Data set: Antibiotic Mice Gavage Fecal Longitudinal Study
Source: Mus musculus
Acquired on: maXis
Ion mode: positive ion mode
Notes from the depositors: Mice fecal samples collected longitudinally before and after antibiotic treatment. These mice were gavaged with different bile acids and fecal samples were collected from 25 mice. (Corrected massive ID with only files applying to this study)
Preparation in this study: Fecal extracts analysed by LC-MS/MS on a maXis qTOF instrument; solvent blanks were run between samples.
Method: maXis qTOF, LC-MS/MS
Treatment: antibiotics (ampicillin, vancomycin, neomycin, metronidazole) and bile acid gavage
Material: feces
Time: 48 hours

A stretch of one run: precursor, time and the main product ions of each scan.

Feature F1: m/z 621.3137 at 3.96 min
main peaks [over 10%]: m/z 218.103 245.111 263.137 313.175 331.185 332.187 341.171 359.179 393.973 413.977 475.991 477.986 540.007 558.014

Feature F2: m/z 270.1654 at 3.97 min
main peaks [over 10%]: m/z 112.114 119.050 147.044 155.119 163.075 165.092 191.071
other peaks [up to 10%]: m/z 91.053 133.027 148.049 160.050 192.070 204.098 248.128

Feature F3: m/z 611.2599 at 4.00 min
main peaks [over 10%]: m/z 177.054 301.107 302.107 329.099
other peaks [up to 10%]: m/z 116.065 146.056 177.028 178.057 191.058 208.066 291.137 301.067 330.111 478.261

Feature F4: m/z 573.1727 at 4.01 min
main peaks [over 10%]: m/z 162.054 175.036 190.050 207.066 208.059
other peaks [up to 10%]: m/z 119.049 146.057 147.044 163.059 177.056 209.063 222.076 263.145 312.193

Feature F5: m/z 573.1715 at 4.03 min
main peaks [over 10%]: m/z 162.055 175.038 190.051 207.064 208.062 222.076
other peaks [up to 10%]: m/z 120.080 147.044 163.057 176.042 177.054 191.052 263.141 270.080

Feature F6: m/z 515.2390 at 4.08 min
main peaks [over 10%]: m/z 145.027 162.055 177.054 190.052
other peaks [up to 10%]: m/z 159.116 204.101 205.085 209.137 248.122 271.058 304.151 321.186 323.176 339.192

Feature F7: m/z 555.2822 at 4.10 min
main peaks [over 10%]: m/z 136.040 265.156 267.171 555.286
other peaks [up to 10%]: m/z 116.068 144.106 148.004 185.167 191.061 204.098 213.124 215.110 266.160 268.175

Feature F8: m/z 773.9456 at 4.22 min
main peaks [over 10%]: m/z 462.265 480.277 481.281 482.280 498.286 516.299
other peaks [up to 10%]: m/z 126.023 337.256 463.274 464.262 498.236 499.290 517.300

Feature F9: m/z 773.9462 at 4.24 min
main peaks [over 10%]: m/z 462.268 480.277 481.281 498.288
other peaks [up to 10%]: m/z 126.022 208.061 355.262 463.273 482.276 499.293 516.302 517.300

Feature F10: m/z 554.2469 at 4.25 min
main peaks [over 10%]: m/z 116.053 126.022 136.040 146.060 148.004 162.058 165.089 174.055 190.048 249.126 265.153 337.250 536.241 554.247

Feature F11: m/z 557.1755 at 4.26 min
main peaks [over 10%]: m/z 126.021 146.060 147.063 162.055 174.056 192.066 554.245
other peaks [up to 10%]: m/z 190.049 213.160 222.074 462.270 463.278 536.230 555.257

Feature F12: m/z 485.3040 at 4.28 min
main peaks [over 10%]: m/z 110.071 147.044 148.046 156.075 177.055 233.162 438.294 466.292
other peaks [up to 10%]: m/z 119.046 159.120 221.047 387.188 420.285 467.290

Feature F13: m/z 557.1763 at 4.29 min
main peaks [over 10%]: m/z 146.060 162.056 174.053 190.051 192.067 222.076
other peaks [up to 10%]: m/z 126.023 136.039 147.062 177.052 191.052 201.097 463.264 554.247

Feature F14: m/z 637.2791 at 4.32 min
main peaks [over 10%]: m/z 145.028 177.054 263.134
other peaks [up to 10%]: m/z 162.054 188.151 257.153 262.156 303.085 325.187 326.135 337.251 341.150 462.279 463.262

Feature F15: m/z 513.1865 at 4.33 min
main peaks [over 10%]: m/z 126.022 145.028 177.055 178.057 337.251
other peaks [up to 10%]: m/z 117.033 146.032 147.118 199.147 208.066 209.132 227.142 319.242 462.265

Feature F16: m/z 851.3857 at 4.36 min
main peaks [over 10%]: m/z 177.055 178.060 235.144 265.155 266.158 291.135 411.193 412.197 441.205 442.205
other peaks [up to 10%]: m/z 147.046 236.150 248.136 475.258

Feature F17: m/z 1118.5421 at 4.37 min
main peaks [over 10%]: m/z 177.058 265.152 441.200 442.203
other peaks [up to 10%]: m/z 190.045 193.157 207.062 208.059 441.092 443.212 488.371 655.388 878.922 1040.077

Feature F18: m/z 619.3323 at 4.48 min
main peaks [over 10%]: m/z 250.108 251.111 263.139 331.958 363.190 391.186 393.973 413.977 415.980 455.993 475.991 477.985 540.006 558.020

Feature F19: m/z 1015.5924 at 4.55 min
main peaks [over 10%]: m/z 207.065 337.263 462.266 463.267 480.277 481.282 498.211 498.288 499.285 499.322 516.266 516.306 517.296 538.295

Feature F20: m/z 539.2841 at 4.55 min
main peaks [over 10%]: m/z 148.004 395.255 413.270 484.248 502.260
other peaks [up to 10%]: m/z 145.098 185.133 227.144 337.251 396.253 485.250 520.251 520.274 539.286

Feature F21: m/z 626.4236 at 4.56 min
main peaks [over 10%]: m/z 167.072 478.997 541.004 623.031 624.033
other peaks [up to 10%]: m/z 147.043 177.053 199.176 201.056 323.094 476.996 477.994 622.022 622.960

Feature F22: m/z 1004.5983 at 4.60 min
main peaks [over 10%]: m/z 86.095 207.064 229.160 261.149 374.240 375.244 462.265 480.269 489.308 490.301 499.291
other peaks [up to 10%]: m/z 177.053 262.160 352.106

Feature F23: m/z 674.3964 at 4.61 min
main peaks [over 10%]: m/z 187.144 188.146 215.137 286.175 359.264 399.249
other peaks [up to 10%]: m/z 147.115 177.054 207.063 246.177 261.165 287.177 462.262 672.384

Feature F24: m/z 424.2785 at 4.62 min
main peaks [over 10%]: m/z 116.069 120.082 145.027 147.045 177.054 191.074 213.122 214.127 323.090
other peaks [up to 10%]: m/z 117.034 149.061 165.070 192.077 291.022

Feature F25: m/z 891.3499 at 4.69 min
main peaks [over 10%]: m/z 177.053 181.051 192.063 207.066 235.098 291.132 292.133 381.127 387.146 399.143 416.144 439.186 565.208 579.185

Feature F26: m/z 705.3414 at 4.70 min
main peaks [over 10%]: m/z 162.053 177.053 190.050 208.060 462.264 480.275
other peaks [up to 10%]: m/z 126.022 129.102 136.076 209.058 337.252 373.282 462.148 463.276

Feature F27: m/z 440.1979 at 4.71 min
main peaks [over 10%]: m/z 145.028 177.055 178.058 265.155
other peaks [up to 10%]: m/z 117.035 130.054 135.120 147.045 165.087 201.051 204.100 319.190 320.196 422.153

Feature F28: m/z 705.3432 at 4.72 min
main peaks [over 10%]: m/z 126.020 162.057 177.053 190.049 208.060 209.065 263.145 462.259
other peaks [up to 10%]: m/z 136.076 163.059 185.129 212.050 229.160 327.270

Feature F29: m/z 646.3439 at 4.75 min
main peaks [over 10%]: m/z 147.046 177.054 178.059 181.050 204.102 234.112 263.138 305.185 322.214 356.212 468.247 480.247 498.263 499.256

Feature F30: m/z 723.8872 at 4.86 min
main peaks [over 10%]: m/z 217.120 218.122 454.295
other peaks [up to 10%]: m/z 116.074 177.057 192.066 207.062 208.063 215.138 228.132 229.152 341.227 462.280 601.359

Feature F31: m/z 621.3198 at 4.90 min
main peaks [over 10%]: m/z 124.039 331.954 393.974 413.974 415.970 455.986 475.992 477.988 540.005 541.009 558.015
other peaks [up to 10%]: m/z 289.942 309.953 351.957

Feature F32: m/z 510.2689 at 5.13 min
main peaks [over 10%]: m/z 151.075 152.083 153.071 165.092 191.106 220.146 221.134
other peaks [up to 10%]: m/z 107.061 116.071 120.073 205.123 217.088 248.140 329.207

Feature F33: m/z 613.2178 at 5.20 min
main peaks [over 10%]: m/z 145.031 177.055 178.058 437.165
other peaks [up to 10%]: m/z 135.123 149.060 246.108 341.185 378.088 420.146 434.330 437.125 438.185 473.267

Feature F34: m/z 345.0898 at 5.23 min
main peaks [over 10%]: m/z 182.058 228.049 229.048
other peaks [up to 10%]: m/z 84.078 117.073 154.060 159.025 166.066 167.072 175.112 183.063 194.059 200.055 228.002

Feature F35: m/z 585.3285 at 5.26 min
main peaks [over 10%]: m/z 177.052 216.099 329.188 330.198 357.187
other peaks [up to 10%]: m/z 79.054 116.068 177.104 181.058 198.092 217.103 229.151 284.169 358.181

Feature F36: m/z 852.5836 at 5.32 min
main peaks [over 10%]: m/z 361.285 362.289 379.296 380.299
other peaks [up to 10%]: m/z 229.151 246.148 290.210 344.257 359.233 363.290 365.318 381.299 383.325 496.289

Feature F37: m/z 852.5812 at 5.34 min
main peaks [over 10%]: m/z 361.284 362.287 379.294 380.298
other peaks [up to 10%]: m/z 177.057 229.158 246.146 344.259 359.232 361.203 365.319 366.326 381.293 383.328

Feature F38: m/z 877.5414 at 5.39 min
main peaks [over 10%]: m/z 177.055 361.283 362.285 379.294 380.298
other peaks [up to 10%]: m/z 213.143 345.095 365.316 374.257 379.179 395.279 537.213 557.162 756.380

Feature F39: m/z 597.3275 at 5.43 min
main peaks [over 10%]: m/z 210.090 211.095 228.101 238.086 239.089 256.097 323.175 324.179 351.168
other peaks [up to 10%]: m/z 145.025 165.096 261.156 295.179 343.206

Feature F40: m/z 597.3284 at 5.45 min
main peaks [over 10%]: m/z 197.084 210.091 211.088 228.107 238.085 239.091 256.096 323.175 351.175
other peaks [up to 10%]: m/z 177.053 232.164 257.104 263.138 369.182

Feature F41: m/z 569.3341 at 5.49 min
main peaks [over 10%]: m/z 200.108 201.109 228.099 313.190 314.193
other peaks [up to 10%]: m/z 86.097 116.073 147.044 165.013 229.159 268.174 341.185 553.321 567.306

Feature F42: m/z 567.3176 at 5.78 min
main peaks [over 10%]: m/z 151.075 198.091 226.085 227.089 339.170
other peaks [up to 10%]: m/z 116.072 141.018 165.089 191.107 192.109 199.093 229.155 291.087 311.177

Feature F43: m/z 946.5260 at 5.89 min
main peaks [over 10%]: m/z 229.156 263.140 264.142 315.168 438.237 462.243 525.309 541.342 569.335 577.304 578.308 716.399 717.404 831.468

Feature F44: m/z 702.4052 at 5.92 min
main peaks [over 10%]: m/z 287.176 333.180 334.184
other peaks [up to 10%]: m/z 116.071 215.140 229.153 243.139 288.176 335.180 361.176 444.231 446.265 474.261 587.334

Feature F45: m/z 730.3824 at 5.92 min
main peaks [over 10%]: m/z 126.021 151.076 175.075 175.109 189.128 191.107 217.088 247.098 291.087 404.286 416.284 429.333 536.340 554.356

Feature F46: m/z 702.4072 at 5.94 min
main peaks [over 10%]: m/z 333.182 334.184 474.255
other peaks [up to 10%]: m/z 151.078 186.147 199.183 205.156 212.072 287.173 293.216 321.118 402.242 522.383 587.349

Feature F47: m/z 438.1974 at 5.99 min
main peaks [over 10%]: m/z 124.042 133.095 135.081 211.152 239.118 303.121 438.198
other peaks [up to 10%]: m/z 111.083 130.053 131.092 195.120 197.125 203.114 270.983

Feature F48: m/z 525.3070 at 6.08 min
main peaks [over 10%]: m/z 184.075 185.078 269.164
other peaks [up to 10%]: m/z 87.054 120.083 141.021 175.073 199.186 227.177 235.098 271.170 291.163 297.163 525.305

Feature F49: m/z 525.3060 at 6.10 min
main peaks [over 10%]: m/z 184.077 185.080 269.165
other peaks [up to 10%]: m/z 116.074 120.081 128.109 189.121 211.152 235.096 271.168 297.163 310.284 396.228 455.302

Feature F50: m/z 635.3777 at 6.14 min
main peaks [over 10%]: m/z 151.076 165.090 166.095 167.072 168.074 191.108 191.187 205.121 441.316 459.342 462.315 633.300
other peaks [up to 10%]: m/z 269.190 424.324

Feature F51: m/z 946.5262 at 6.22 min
main peaks [over 10%]: m/z 229.154 263.138 315.171 412.223 428.253 462.238 525.306 569.334 577.300 578.308 716.402 717.406 831.463 832.468

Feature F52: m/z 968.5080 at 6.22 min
main peaks [over 10%]: m/z 968.510
other peaks [up to 10%]: m/z 133.064 136.073 205.093 279.229 313.272 315.129 335.071 371.236 442.337 511.313 522.507 607.290 924.480

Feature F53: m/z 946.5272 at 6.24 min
main peaks [over 10%]: m/z 229.155 263.138 315.171 412.224 428.255 462.238 463.243 525.306 541.339 569.330 577.299 716.401 717.406 831.465

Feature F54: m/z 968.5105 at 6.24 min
main peaks [over 10%]: m/z 968.511
other peaks [up to 10%]: m/z 219.118 221.226 350.154 352.159 367.271 368.157 368.290 549.252 551.266 595.267 601.180 686.454 924.482

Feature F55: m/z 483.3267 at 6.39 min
main peaks [over 10%]: m/z 104.106 125.002 184.073 308.295 309.298
other peaks [up to 10%]: m/z 86.094 95.085 105.110 107.085 167.155 185.078 186.082 275.024 299.255

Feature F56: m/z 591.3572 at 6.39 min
main peaks [over 10%]: m/z 137.061 188.146 222.127 223.130 335.214 336.212 363.210
other peaks [up to 10%]: m/z 161.055 175.075 229.157 252.128 277.070 364.206 482.335

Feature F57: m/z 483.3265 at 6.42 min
main peaks [over 10%]: m/z 104.107 184.073 299.256 308.295
other peaks [up to 10%]: m/z 86.095 109.098 110.071 124.997 145.105 152.043 186.086 253.197 309.296 465.325

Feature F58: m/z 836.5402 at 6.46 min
main peaks [over 10%]: m/z 104.106 483.248 542.322 543.323
other peaks [up to 10%]: m/z 86.099 87.099 177.055 484.244 520.339 521.351 542.261 543.200 544.334 576.253

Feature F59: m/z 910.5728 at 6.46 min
main peaks [over 10%]: m/z 104.109 483.252 520.330 542.322 543.326
other peaks [up to 10%]: m/z 105.112 215.133 484.187 484.240 540.349 543.260 544.326 575.213 576.273

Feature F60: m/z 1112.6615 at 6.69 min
main peaks [over 10%]: m/z 496.339 497.342 518.325
other peaks [up to 10%]: m/z 104.107 478.323 496.223 498.340 519.329

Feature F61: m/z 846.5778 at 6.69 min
main peaks [over 10%]: m/z 104.107 459.251 496.333 518.320 519.326
other peaks [up to 10%]: m/z 86.086 105.114 253.152 264.163 320.197 426.195 460.258 520.329 521.303

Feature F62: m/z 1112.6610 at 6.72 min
main peaks [over 10%]: m/z 104.106 480.309 496.344 497.340 518.319 519.324
other peaks [up to 10%]: m/z 354.275 438.761 461.247 495.349 496.205 517.970 530.286 585.249

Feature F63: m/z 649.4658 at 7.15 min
main peaks [over 10%]: m/z 649.466
other peaks [up to 10%]: m/z 128.070 165.094 199.022 233.160 297.256 322.084 335.221 337.236 340.080 470.331 471.348 499.289 604.482

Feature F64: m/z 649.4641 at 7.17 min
main peaks [over 10%]: m/z 470.319 649.463
other peaks [up to 10%]: m/z 199.127 217.162 335.219 336.199 337.235 353.257 357.109 363.212 471.341 549.344 565.414 647.396

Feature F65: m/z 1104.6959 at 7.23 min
main peaks [over 10%]: m/z 184.077 341.311 482.321 504.307
other peaks [up to 10%]: m/z 216.052 315.264 341.280 362.261 413.214 464.317 476.299 483.347 484.324 808.121

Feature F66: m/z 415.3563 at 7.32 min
main peaks [over 10%]: m/z 151.076 177.091 191.107
other peaks [up to 10%]: m/z 95.087 107.089 123.079 135.083 145.101 149.093 152.078 176.087 192.109 204.121 205.124

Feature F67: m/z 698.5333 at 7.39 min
main peaks [over 10%]: m/z 346.269 347.212 347.272 375.251 376.252
other peaks [up to 10%]: m/z 151.076 169.131 204.098 233.185 306.278 348.224 348.275 349.231 554.423

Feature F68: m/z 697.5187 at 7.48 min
main peaks [over 10%]: m/z 306.282 697.523
other peaks [up to 10%]: m/z 85.064 149.132 187.102 217.154 230.111 231.189 273.182 321.156 332.101 347.246 390.320 459.124

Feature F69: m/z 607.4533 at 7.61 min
main peaks [over 10%]: m/z 165.092 337.237 338.242 607.458
other peaks [up to 10%]: m/z 141.018 151.073 162.019 184.079 217.092 277.223 280.240 293.201 294.213 310.257

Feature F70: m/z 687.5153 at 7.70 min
main peaks [over 10%]: m/z 331.221 333.240 334.239 377.266 378.271
other peaks [up to 10%]: m/z 89.059 147.105 157.091 205.095 304.268 337.243 353.161 379.267 685.361

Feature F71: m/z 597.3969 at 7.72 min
main peaks [over 10%]: m/z 123.045 141.015 147.047 165.094 189.062 311.220 389.307 403.358 419.350 421.369 486.371
other peaks [up to 10%]: m/z 124.048 413.305 595.471

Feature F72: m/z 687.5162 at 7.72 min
main peaks [over 10%]: m/z 333.240 334.244 377.266 378.267
other peaks [up to 10%]: m/z 95.048 95.086 126.057 191.171 203.176 207.146 310.172 330.292 336.246 394.188

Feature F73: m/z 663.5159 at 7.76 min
main peaks [over 10%]: m/z 309.240 377.263 378.266
other peaks [up to 10%]: m/z 309.209 310.240 367.242 377.186 379.269 564.317 661.413 661.454

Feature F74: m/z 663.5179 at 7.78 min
main peaks [over 10%]: m/z 309.244 377.265 378.271
other peaks [up to 10%]: m/z 136.074 143.096 145.109 156.078 226.125 335.229 343.170 379.261 458.207 661.370 661.455

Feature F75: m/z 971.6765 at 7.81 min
main peaks [over 10%]: m/z 199.020 200.026 377.266 459.382 617.355 617.403 618.400 619.403
other peaks [up to 10%]: m/z 123.121 384.379 441.317 453.355 619.364 620.298

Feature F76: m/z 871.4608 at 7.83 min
main peaks [over 10%]: m/z 162.908 377.264 378.267
other peaks [up to 10%]: m/z 147.116 245.115 257.225 297.221 305.131 379.209 379.272 516.363 517.294 520.305 527.153

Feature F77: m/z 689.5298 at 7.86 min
main peaks [over 10%]: m/z 335.257 377.266 378.265
other peaks [up to 10%]: m/z 184.080 331.225 332.228 333.237 335.175 336.257 379.264

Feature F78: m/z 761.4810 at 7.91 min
main peaks [over 10%]: m/z 184.075 761.484
other peaks [up to 10%]: m/z 125.003 185.089 191.125 239.232 267.121 285.123 295.192 342.117 365.129 496.346 664.424 668.179

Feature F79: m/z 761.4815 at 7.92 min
main peaks [over 10%]: m/z 184.073 761.478
other peaks [up to 10%]: m/z 147.081 179.142 181.120 306.278 307.205 331.219 375.135 403.285 446.378 664.420 717.478 744.471

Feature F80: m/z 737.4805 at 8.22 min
main peaks [over 10%]: m/z 379.286 380.287 737.489
other peaks [up to 10%]: m/z 171.103 191.113 306.280 377.288 381.292 622.428 640.442 642.448 675.431 693.461 719.463

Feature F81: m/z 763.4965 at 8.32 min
main peaks [over 10%]: m/z 184.073 763.497
other peaks [up to 10%]: m/z 122.045 148.099 181.119 217.186 229.148 280.963 405.305 430.260 441.340 458.248 481.363 667.436

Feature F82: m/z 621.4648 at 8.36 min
main peaks [over 10%]: m/z 331.955 337.236 393.971 395.973 415.986 455.985 475.989 477.985 540.006 558.012 621.468
other peaks [up to 10%]: m/z 208.966 292.917 329.944

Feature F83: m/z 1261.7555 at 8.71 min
main peaks [over 10%]: m/z 204.086 366.141 367.144
other peaks [up to 10%]: m/z 186.074 186.997 343.142 368.150 470.339

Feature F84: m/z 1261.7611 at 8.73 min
main peaks [over 10%]: m/z 204.085 366.139 367.142
other peaks [up to 10%]: m/z 95.051 126.052 186.074 205.094 368.147 426.905

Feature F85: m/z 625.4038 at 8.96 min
main peaks [over 10%]: m/z 477.986 540.019 622.034 623.029
other peaks [up to 10%]: m/z 165.089 168.000 233.185 289.950 393.961 455.984 541.006 558.009 621.941 623.395

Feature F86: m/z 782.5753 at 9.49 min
main peaks [over 10%]: m/z 117.089 157.126 159.138 175.133 184.073 233.177
other peaks [up to 10%]: m/z 87.041 115.080 185.072 186.128 189.146 235.155 351.231 407.290

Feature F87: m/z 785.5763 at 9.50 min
main peaks [over 10%]: m/z 184.074 185.077 233.176
other peaks [up to 10%]: m/z 115.078 116.084 117.089 133.087 147.098 183.874 291.222 389.260 447.290 505.340 621.425

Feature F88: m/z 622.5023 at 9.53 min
main peaks [over 10%]: m/z 123.089 165.092 289.949 291.934 351.966 353.975 393.971 413.978 475.992 477.938 477.989 540.005 541.017 558.007

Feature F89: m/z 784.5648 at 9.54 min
main peaks [over 10%]: m/z 157.121 175.133 184.073 233.175 782.570
other peaks [up to 10%]: m/z 87.042 143.109 147.101 291.221 292.221 300.226 349.258 389.251 505.339

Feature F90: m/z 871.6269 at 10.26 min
main peaks [over 10%]: m/z 115.075 117.092 133.085 157.122 175.135 176.135 186.124 215.147 233.172 244.165 291.218 349.264 389.259 447.298

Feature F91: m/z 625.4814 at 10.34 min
main peaks [over 10%]: m/z 455.989 540.009 622.029 623.036
other peaks [up to 10%]: m/z 151.077 168.002 232.134 413.974 457.988 477.996 558.019 621.935 623.970 625.478
